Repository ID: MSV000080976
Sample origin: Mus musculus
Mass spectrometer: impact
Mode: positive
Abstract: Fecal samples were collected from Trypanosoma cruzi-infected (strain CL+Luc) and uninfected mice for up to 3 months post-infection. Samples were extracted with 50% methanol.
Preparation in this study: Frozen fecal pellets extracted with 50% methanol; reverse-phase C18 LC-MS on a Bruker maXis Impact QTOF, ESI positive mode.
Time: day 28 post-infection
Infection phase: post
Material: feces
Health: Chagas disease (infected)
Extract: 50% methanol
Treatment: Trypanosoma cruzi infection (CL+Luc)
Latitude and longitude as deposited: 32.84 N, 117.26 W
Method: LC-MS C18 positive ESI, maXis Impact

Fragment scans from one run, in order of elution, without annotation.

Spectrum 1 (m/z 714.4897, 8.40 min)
59.055:17
79.070:14
87.049:47
99.087:31
103.045:39
108.091:43
115.078:32
117.095:100
131.075:20
137.112:19
157.110:35
157.126:57
175.136:88
177.120:18
186.127:45
233.178:63
255.155:18
313.201:19
361.185:20
367.268:18
371.245:28
389.257:35
419.230:34
447.294:35
477.267:43
478.264:16
505.340:24
535.302:25
563.379:16
593.347:30
651.392:20
685.462:22
685.967:37
709.428:39

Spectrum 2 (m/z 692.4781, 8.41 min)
87.050:50
99.085:45
103.044:44
108.091:60
115.080:45
117.095:100
133.091:11
137.113:22
157.126:29
166.130:14
175.138:76
176.141:13
205.111:12
233.178:26
313.203:21
371.243:13
375.203:38
389.256:16
433.243:12
491.287:19
505.325:11
607.372:42
608.368:13
663.454:21
664.458:12
665.418:17
689.442:14
689.778:11

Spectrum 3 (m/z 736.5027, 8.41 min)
81.037:17
87.048:21
99.085:45
103.041:15
115.079:32
117.096:100
131.075:15
132.104:17
133.089:33
151.089:18
157.112:41
175.137:85
186.131:23
233.177:49
255.161:18
313.203:42
331.214:17
347.171:18
371.242:18
377.220:22
380.256:18
389.252:33
429.287:18
435.258:22
438.291:21
447.299:58
525.352:22
551.339:17
563.379:22
583.404:14
603.411:19
609.386:17
621.423:20
667.416:36
725.463:35
733.487:18

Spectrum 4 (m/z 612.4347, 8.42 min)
87.050:28
89.066:23
99.087:31
108.090:22
115.082:19
117.095:76
157.107:25
177.119:18
186.127:30
233.178:27
313.201:32
331.213:24
371.247:18
389.256:67
426.784:18
447.292:64
485.363:28
505.336:75
556.707:18
557.381:19
561.373:19
563.376:35
609.341:100
609.453:20
610.342:67

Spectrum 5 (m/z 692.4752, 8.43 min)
87.048:44
99.084:92
101.099:21
103.043:80
108.090:76
115.079:67
117.095:100
133.091:45
157.127:83
166.133:28
175.138:99
179.101:22
184.079:34
186.129:25
233.179:48
313.196:22
371.249:22
375.202:34
389.256:36
433.248:47
447.295:58
491.287:24
505.337:27
549.325:43
563.376:21
607.370:44
621.416:23
663.455:65
663.951:55
664.462:38
665.411:43
689.440:19
690.439:22

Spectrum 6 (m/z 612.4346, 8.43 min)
89.064:22
99.086:35
115.080:17
117.095:66
157.124:16
175.135:30
186.130:35
233.175:19
255.160:13
331.216:14
389.247:32
390.258:18
429.289:22
447.295:60
448.299:19
462.277:13
503.317:15
505.337:45
507.312:24
563.381:47
609.344:100
609.397:33
610.343:32
610.723:31

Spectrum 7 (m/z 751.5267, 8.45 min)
87.052:27
108.091:39
115.080:26
117.095:100
131.075:49
157.107:22
157.126:22
175.138:46
186.128:27
189.117:16
233.176:23
301.163:15
313.202:25
331.218:28
389.254:29
435.246:15
447.297:33
467.312:15
493.293:15
551.342:19
609.387:31
667.418:21
711.958:18
714.463:15
725.461:22
726.467:19
748.484:21
749.503:65

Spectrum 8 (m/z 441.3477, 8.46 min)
121.104:34
151.082:17
158.038:100
159.121:16
160.051:33
165.093:85
191.113:19
191.181:19
199.076:19
305.283:65
306.290:16

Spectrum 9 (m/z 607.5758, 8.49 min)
95.090:11
109.105:13
117.095:4
121.105:7
123.121:10
131.075:6
135.121:12
137.137:9
147.121:4
149.137:9
161.137:5
163.153:12
165.169:4
175.151:7
177.166:6
179.183:8
189.167:17
190.169:4
191.184:10
201.167:5
203.183:9
204.185:5
205.200:15
215.183:7
217.199:8
229.198:8
233.231:7
243.213:10
257.230:14
259.245:7
285.262:17
313.296:5
369.354:100
370.358:27
371.365:8
389.254:4

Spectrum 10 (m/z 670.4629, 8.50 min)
87.046:29
89.065:22
99.086:18
115.076:23
117.096:100
132.106:40
157.109:27
157.126:37
175.102:21
175.137:64
186.129:36
233.177:32
331.174:60
331.210:45
355.071:20
371.246:19
389.216:41
389.253:76
390.256:26
419.262:22
447.259:38
447.293:42
448.291:24
477.306:26
505.330:24
535.338:38
563.342:32
593.391:23
610.069:20
621.394:20
641.439:60
641.945:81
642.443:38
651.425:22
667.502:28
668.502:22

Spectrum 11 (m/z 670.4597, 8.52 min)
87.048:32
89.064:23
99.085:24
108.091:31
115.078:38
117.057:29
117.096:58
132.106:22
133.091:28
157.109:59
175.137:95
177.121:25
186.124:25
215.149:20
233.142:27
233.181:30
313.204:39
331.177:29
331.215:37
389.218:33
389.252:42
390.229:20
419.261:24
447.255:55
447.292:51
477.302:30
505.302:49
563.348:44
593.378:30
603.403:24
610.400:23
621.384:33
641.435:100
641.938:97
642.435:35
651.437:31

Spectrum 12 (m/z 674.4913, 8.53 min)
117.095:8
157.128:2
175.138:5
233.180:2
313.200:2
361.221:4
389.254:3
419.269:5
477.311:4
505.334:3
535.341:2
593.389:5
641.928:5
642.446:4
650.413:2
651.424:3
670.438:6
670.942:100
671.443:87
671.949:32
672.453:8
672.941:2

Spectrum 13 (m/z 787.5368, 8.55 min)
87.049:17
99.085:12
103.041:19
115.080:38
117.094:100
133.090:14
137.111:19
157.108:17
157.125:27
158.078:12
159.140:10
175.136:59
177.118:25
186.128:29
197.116:11
215.163:10
233.152:15
233.177:37
244.169:14
255.160:14
291.221:15
313.202:25
331.208:16
371.233:10
389.251:27
391.195:16
447.295:21
449.249:11
505.338:18
621.414:19
653.406:18
739.438:18
758.504:13
759.016:11
769.478:15

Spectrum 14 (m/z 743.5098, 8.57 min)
59.056:13
79.071:15
87.050:33
99.084:50
101.102:16
103.042:38
108.090:47
115.079:61
117.095:100
118.097:11
131.074:13
133.089:18
137.111:20
157.127:58
159.146:11
166.132:25
175.138:83
177.118:15
186.131:31
215.150:15
233.178:42
255.159:11
313.206:25
331.210:17
361.183:19
367.278:14
389.254:25
419.227:20
447.295:21
505.338:23
563.374:11
593.339:11
651.389:21
709.438:21

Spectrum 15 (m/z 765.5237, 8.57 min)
87.047:26
89.063:20
99.084:25
103.042:44
108.091:28
115.081:40
117.096:97
133.090:21
137.112:21
157.110:46
157.125:73
163.098:14
175.137:100
177.119:14
186.129:30
233.179:62
291.217:29
313.203:37
331.208:26
371.239:15
389.257:35
390.259:15
405.208:37
435.270:17
447.301:33
449.269:18
463.251:27
563.379:23
609.387:17
637.375:28
695.410:26
696.427:18
753.460:28
762.503:17
763.468:17
763.549:64

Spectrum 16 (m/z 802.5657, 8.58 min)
87.049:27
99.085:38
108.091:24
115.081:28
117.095:100
118.100:12
131.075:14
133.090:23
137.113:14
144.081:16
157.126:26
166.130:19
175.137:84
176.141:12
177.113:13
186.128:43
233.177:31
291.218:17
313.200:20
331.218:18
363.196:15
371.240:22
389.255:21
447.293:37
505.339:14
562.368:12
595.371:21
621.423:14
653.413:22
711.453:17
712.459:13
765.492:11
769.487:29
799.509:12
800.569:12
801.057:12

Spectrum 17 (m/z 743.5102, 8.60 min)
87.049:40
99.087:19
103.044:23
108.091:69
117.095:95
133.091:30
137.111:18
147.068:19
157.124:62
175.137:100
186.129:19
205.111:19
206.144:22
233.178:59
259.158:19
291.222:21
303.145:18
313.197:18
361.185:40
389.254:49
419.222:27
438.288:19
447.292:28
477.271:20
505.339:23
535.312:20
563.374:20
593.343:26
621.419:18
651.395:37
709.439:20
710.436:16
714.481:23
740.464:18
741.113:17

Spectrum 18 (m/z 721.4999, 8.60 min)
79.071:22
81.036:16
87.048:45
99.086:39
101.101:18
103.045:32
108.090:64
115.079:56
117.095:100
133.088:21
137.112:26
157.125:47
159.143:16
166.130:18
175.138:94
177.120:18
184.077:18
186.128:27
204.159:16
233.177:44
291.217:26
313.202:16
375.206:20
389.253:52
433.236:22
447.292:25
505.334:31
549.323:21
607.369:28
665.406:20
692.479:18
692.974:15
718.451:23
718.790:22
719.130:17
719.532:54

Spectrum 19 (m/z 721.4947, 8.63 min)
87.049:41
99.084:43
101.101:16
103.043:40
108.090:29
115.080:52
117.095:100
118.100:19
131.074:17
133.089:36
157.126:65
175.139:62
186.128:23
233.177:49
255.161:19
313.205:25
331.213:27
361.211:15
375.201:29
387.237:18
389.253:35
433.238:41
447.296:50
463.289:15
491.283:34
505.341:20
563.379:27
607.366:23
637.396:15
665.407:29
692.467:27
692.974:19
718.469:28
718.784:19
719.112:18
719.526:67

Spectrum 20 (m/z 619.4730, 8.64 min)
79.069:6
87.048:30
97.069:7
99.085:15
108.091:31
115.080:14
117.095:44
118.099:5
133.090:10
137.110:6
148.005:6
157.126:26
159.139:5
175.136:33
233.177:12
289.943:6
291.221:5
309.227:5
331.959:8
373.965:5
389.245:7
393.975:11
413.976:8
415.974:17
447.296:5
455.988:16
457.988:6
475.995:18
477.991:37
478.980:5
540.005:100
541.006:8
558.018:28
583.333:5
617.443:15
619.471:6

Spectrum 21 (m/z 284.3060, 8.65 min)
83.090:32
88.081:40
97.069:53
102.096:100
121.106:30
130.127:44

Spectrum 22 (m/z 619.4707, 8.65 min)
87.050:29
97.068:7
99.085:13
101.101:6
108.090:19
115.079:18
117.096:42
133.091:7
157.126:17
175.138:31
177.117:5
206.975:5
233.179:8
331.958:10
333.949:5
351.967:8
367.273:6
371.972:6
389.253:5
393.972:15
413.976:11
415.974:15
447.296:5
455.987:19
457.980:7
475.995:13
477.991:37
540.008:100
541.010:9
558.024:28
563.388:6
611.313:5
616.475:6
617.439:11

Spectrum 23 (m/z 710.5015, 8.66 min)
81.037:15
87.050:30
103.044:44
108.091:57
115.079:23
117.096:100
133.090:39
137.109:15
157.125:30
161.091:25
175.137:57
186.127:15
233.181:23
306.277:19
313.204:16
375.200:39
389.256:26
419.266:18
433.243:46
434.248:17
491.286:44
549.328:40
550.340:18
563.340:19
607.370:40
609.379:20
621.414:15
649.433:16
654.104:28
654.446:18
665.407:57
666.419:21
707.456:44
707.985:25
708.129:18
708.452:50

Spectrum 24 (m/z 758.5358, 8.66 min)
87.048:26
99.085:35
108.091:41
115.078:15
117.095:88
131.073:18
133.091:18
157.110:25
157.127:35
175.136:100
186.130:31
233.175:36
235.157:17
313.197:23
331.208:18
389.253:37
391.231:23
447.298:25
449.273:37
503.322:17
505.345:34
507.314:23
563.379:24
565.353:28
621.418:18
623.401:22
681.442:37
698.471:14
721.503:14
739.480:37
756.522:13
756.784:14

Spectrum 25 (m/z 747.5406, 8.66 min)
87.049:13
99.084:10
115.078:14
117.095:49
133.089:10
157.107:14
157.127:17
175.137:39
177.115:15
186.127:10
233.175:10
235.159:9
313.199:10
371.247:14
389.252:15
391.233:16
447.296:16
448.295:9
449.270:22
505.339:9
507.319:12
563.371:10
565.356:21
623.408:17
624.397:13
680.445:9
681.447:21
714.486:10
739.484:23
743.988:100
744.491:81
744.846:87
744.994:36
745.177:78
745.511:79
745.853:28

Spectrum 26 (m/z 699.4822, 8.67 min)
87.049:46
99.086:39
108.091:35
115.081:24
117.096:100
133.091:53
157.108:24
157.127:22
175.137:82
177.117:37
186.128:27
233.175:40
255.161:23
306.283:35
313.201:38
331.197:22
371.243:20
389.254:53
391.231:22
405.245:22
419.268:27
447.263:25
447.297:33
505.299:55
505.335:32
563.343:33
621.376:38
639.424:34
644.099:18
670.459:48
670.956:47
671.464:31
679.424:39
680.427:21
697.432:36

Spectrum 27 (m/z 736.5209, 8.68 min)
81.036:21
87.049:36
99.085:31
108.091:28
115.080:34
117.095:100
133.092:20
157.127:36
175.138:100
177.121:21
186.129:70
215.150:30
233.179:51
313.199:28
331.209:30
371.244:31
380.249:26
389.258:40
403.224:23
405.251:24
409.267:55
410.280:21
429.287:23
438.288:48
447.293:32
463.299:24
467.313:29
467.817:21
496.331:35
525.347:22
579.368:33
583.393:30
621.406:22
679.465:21
695.454:38
699.456:40

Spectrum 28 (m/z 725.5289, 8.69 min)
87.048:23
89.065:8
99.084:12
108.091:11
115.080:19
117.096:48
133.090:14
137.113:9
157.108:14
157.125:21
175.136:41
186.131:8
191.131:8
233.178:24
313.201:13
331.212:9
347.208:12
389.257:13
405.249:21
463.293:12
505.336:12
521.339:19
545.371:7
564.384:7
579.370:17
580.375:7
637.414:20
669.769:7
679.460:8
695.458:21
721.480:24
721.977:100
722.478:79
722.976:31
723.126:7
723.485:15

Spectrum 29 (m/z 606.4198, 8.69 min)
115.081:42
117.094:100
133.091:47
145.089:52
157.126:45
175.137:60
177.118:39
233.179:50
313.204:31
331.206:32
367.323:87
371.245:27
389.253:42
433.263:30
437.236:34
447.298:70
448.298:29
491.811:27
495.280:33
505.334:50
520.330:36
551.364:32
563.385:43
597.348:43
603.409:48
604.402:77

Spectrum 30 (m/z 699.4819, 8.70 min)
87.048:38
89.063:24
99.085:25
115.082:29
117.059:26
117.094:100
133.090:24
157.105:25
157.127:37
175.137:94
186.126:23
233.178:42
313.199:22
331.211:22
361.228:31
371.250:23
389.216:36
389.255:57
419.266:36
447.256:42
447.290:36
505.304:45
505.333:46
535.346:41
536.351:21
563.341:40
593.389:27
622.391:24
639.759:22
644.098:26
651.426:47
670.456:86
670.961:58
679.429:27
697.074:32
697.431:36

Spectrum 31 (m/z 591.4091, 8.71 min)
89.066:36
99.085:64
115.081:45
117.094:82
133.090:56
175.136:45
177.114:42
279.238:25
291.220:34
313.203:37
331.214:58
351.224:25
367.322:29
389.253:100
393.211:26
437.237:61
440.269:43
447.296:79
451.251:30
469.292:29
505.337:32
553.323:42
556.357:28
563.379:49
567.339:33
568.331:28
588.884:26
589.355:25
589.412:38
589.706:28

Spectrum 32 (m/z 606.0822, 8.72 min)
87.049:32
99.086:52
117.094:77
133.091:78
145.090:37
149.100:31
157.128:41
177.115:39
313.206:40
331.216:31
367.323:74
371.241:48
433.264:37
505.335:67
553.321:39
563.368:42
603.413:100
604.405:86

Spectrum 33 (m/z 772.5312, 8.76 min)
87.050:48
99.085:75
101.102:25
103.044:60
108.090:61
115.081:73
117.095:100
118.097:24
133.090:18
157.108:48
157.125:68
166.132:31
172.094:27
175.136:90
177.117:23
186.129:26
233.179:55
244.170:26
313.202:20
331.211:28
361.180:37
371.246:18
389.254:55
419.227:48
447.297:42
477.273:40
505.333:32
535.313:21
563.371:22
593.350:37
651.390:29
709.432:43
767.477:36
768.469:18
769.471:22

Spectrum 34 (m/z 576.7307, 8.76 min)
99.085:38
115.081:38
117.095:81
133.092:41
175.138:68
233.178:28
313.203:39
331.217:33
347.173:38
349.189:45
389.255:52
393.203:30
407.223:46
429.281:32
447.292:100
505.339:57
509.293:45
563.374:28
567.339:31
573.398:99
573.435:78
574.435:71
574.708:29

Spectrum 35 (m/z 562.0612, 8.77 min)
89.069:58
99.082:46
117.095:81
133.091:84
157.129:53
175.138:54
177.114:52
313.206:38
331.213:42
349.187:85
371.246:55
389.253:71
407.228:62
447.289:100
465.262:75
505.340:65
523.304:69
537.334:60
559.126:41
559.378:71
559.523:67
560.136:68
560.382:46

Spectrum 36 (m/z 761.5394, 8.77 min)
99.086:31
103.045:30
108.090:13
115.079:30
117.095:48
157.126:39
166.132:10
175.138:38
177.117:11
186.126:10
205.110:27
233.178:15
263.153:12
313.203:16
361.183:29
389.249:15
419.228:48
447.291:19
477.263:49
535.307:35
593.350:37
594.361:11
651.391:45
652.397:13
709.434:35
710.444:16
757.996:20
758.508:100
759.012:56
759.519:66
759.860:33
760.006:12

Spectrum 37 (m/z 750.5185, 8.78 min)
87.049:12
99.085:12
103.044:9
108.091:17
115.081:9
117.096:23
137.110:8
157.105:6
157.126:18
166.134:5
175.137:25
186.126:5
233.180:14
313.197:6
331.214:4
375.199:6
389.254:12
433.242:8
447.297:10
491.285:7
505.338:5
549.331:6
563.376:7
607.371:6
661.453:5
665.408:8
721.495:7
721.996:6
723.452:5
724.455:5
747.489:83
747.745:6
747.822:100
748.156:63
748.492:35
748.827:17

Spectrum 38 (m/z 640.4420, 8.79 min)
81.033:17
87.050:24
89.065:19
108.090:15
115.081:24
117.095:100
133.091:38
144.081:16
157.128:21
175.135:34
177.116:17
221.142:15
331.209:15
363.200:13
389.247:19
447.293:28
463.284:18
505.333:19
507.312:16
542.262:14
563.386:15
579.374:15
580.732:14
621.426:17
637.422:21
638.070:16
638.403:21

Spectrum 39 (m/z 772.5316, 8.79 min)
87.048:42
99.087:36
101.099:15
103.045:27
115.079:28
117.096:100
132.106:21
133.089:15
147.068:22
157.125:26
175.138:63
177.117:26
186.127:46
233.179:78
255.161:15
291.216:15
331.218:23
389.254:28
419.223:27
447.295:47
449.265:20
477.271:16
505.337:28
535.316:19
563.377:26
565.343:17
593.365:19
603.410:14
621.427:21
623.394:18
651.401:19
695.443:14
739.500:16
747.815:33
767.477:15
769.514:15

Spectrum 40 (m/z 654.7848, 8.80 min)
87.050:37
89.066:13
99.087:11
108.090:16
115.080:30
117.095:100
133.091:11
144.081:26
157.127:36
175.138:46
177.116:11
233.179:21
313.202:13
331.214:12
349.188:17
371.241:18
389.253:34
419.248:12
447.293:46
448.267:19
487.323:13
503.316:12
505.336:35
506.333:15
525.288:12
563.377:18
595.734:15
621.423:29
627.344:12
651.411:16
652.068:12
653.051:28
